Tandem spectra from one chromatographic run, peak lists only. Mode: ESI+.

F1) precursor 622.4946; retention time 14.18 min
top (> 50 %): 578.5038
high (15–50 %): 519.4302 / 520.4335 / 579.5071
mid (4–15 %): 184.0732 / 293.1091 / 576.4876 / 580.4244 / 580.5109
low (≤ 4 %): 185.0984 / 517.4161 / 521.4380 / 563.4229 / 577.4916

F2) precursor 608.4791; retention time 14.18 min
top (> 50 %): 564.4886
high (15–50 %): 184.0730 / 315.0903 / 505.4151 / 565.4915
mid (4–15 %): 279.0928 / 316.0996 / 332.3154 / 506.4204 / 566.4965 / 608.4722
low (≤ 4 %): 60.0815 / 104.1073 / 133.0854 / 503.4016 / 562.4672 / 563.4776 / 566.4161

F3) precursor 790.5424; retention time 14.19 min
top (> 50 %): 498.4412
high (15–50 %): 499.4447
mid (4–15 %): 92.1055 / 184.0731 / 353.3050
low (≤ 4 %): 72.9654 / 112.1406 / 147.9619 / 282.2792 / 419.2355 / 500.4463 / 519.1579 / 788.1804

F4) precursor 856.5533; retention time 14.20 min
top (> 50 %): 564.4525
high (15–50 %): 140.0819 / 565.4565
mid (4–15 %): 282.2777 / 546.4406 / 566.4587
low (≤ 4 %): 104.1072 / 314.2906 / 528.4211 / 580.4448

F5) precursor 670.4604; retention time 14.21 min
top (> 50 %): 626.4702 / 627.4735
high (15–50 %): 628.4740
mid (4–15 %): 184.0733 / 567.3983
low (≤ 4 %): 104.1074 / 127.0326 / 233.0430 / 454.1016 / 565.3808 / 624.4465

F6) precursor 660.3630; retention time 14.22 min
top (> 50 %): 233.0424
high (15–50 %): 184.0733 / 231.0432 / 234.0498 / 277.0320
mid (4–15 %): 104.1074 / 235.0412 / 275.0339 / 616.3685 / 660.3646
low (≤ 4 %): 74.9527 / 117.1217 / 130.9039 / 179.0037 / 224.8753 / 232.0490

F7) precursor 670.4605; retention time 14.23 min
top (> 50 %): 626.4692 / 627.4738
high (15–50 %): 628.4713
mid (4–15 %): 184.0735 / 233.0428 / 293.1091 / 567.3960
low (≤ 4 %): 127.0326 / 129.0174 / 145.0768 / 490.6867 / 568.3967 / 623.7299 / 629.4728

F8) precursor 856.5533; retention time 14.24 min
top (> 50 %): 564.4518
high (15–50 %): 140.0818 / 565.4547
mid (4–15 %): 92.1059 / 546.4391 / 566.4615
low (≤ 4 %): 547.4473

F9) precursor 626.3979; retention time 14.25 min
top (> 50 %): 582.4081 / 583.4116
high (15–50 %): 584.4180
mid (4–15 %): 127.0322 / 184.0902 / 185.0981 / 293.1083 / 523.3339 / 538.2571 / 539.2607 / 565.2457 / 566.2530 / 585.4216 / 626.3964
low (≤ 4 %): 60.0816 / 186.1036 / 524.3385 / 525.3464

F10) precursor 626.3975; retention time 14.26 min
top (> 50 %): 582.4081 / 583.4114
high (15–50 %): 293.1088 / 584.4182
mid (4–15 %): 60.0815 / 127.0322 / 184.0901 / 185.0981 / 523.3346 / 539.2592 / 585.4221 / 626.3973
low (≤ 4 %): 92.1127 / 525.3436 / 539.3322 / 586.4254

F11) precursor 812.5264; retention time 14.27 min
top (> 50 %): 520.4250 / 521.4285
mid (4–15 %): 92.1047 / 228.2682 / 293.1095 / 522.4325
low (≤ 4 %): 152.9351 / 160.8472 / 183.1391 / 184.0740 / 447.0542 / 650.4296 / 800.2452

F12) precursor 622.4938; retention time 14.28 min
top (> 50 %): 578.5037 / 579.5073
high (15–50 %): 519.4303 / 520.4333 / 538.2569
mid (4–15 %): 184.0733 / 185.0985 / 293.1089 / 299.2573 / 521.2542 / 565.2435 / 580.4268 / 580.5108
low (≤ 4 %): 521.4332 / 563.4199 / 581.2791 / 582.4067 / 607.2568

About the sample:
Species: Theonella swinhoei
Acquired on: Q Exactive
Preparation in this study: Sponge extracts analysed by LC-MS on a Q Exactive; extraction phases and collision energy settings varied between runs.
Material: sponge tissue
Data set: Theonella swinhoei (white chemotype)
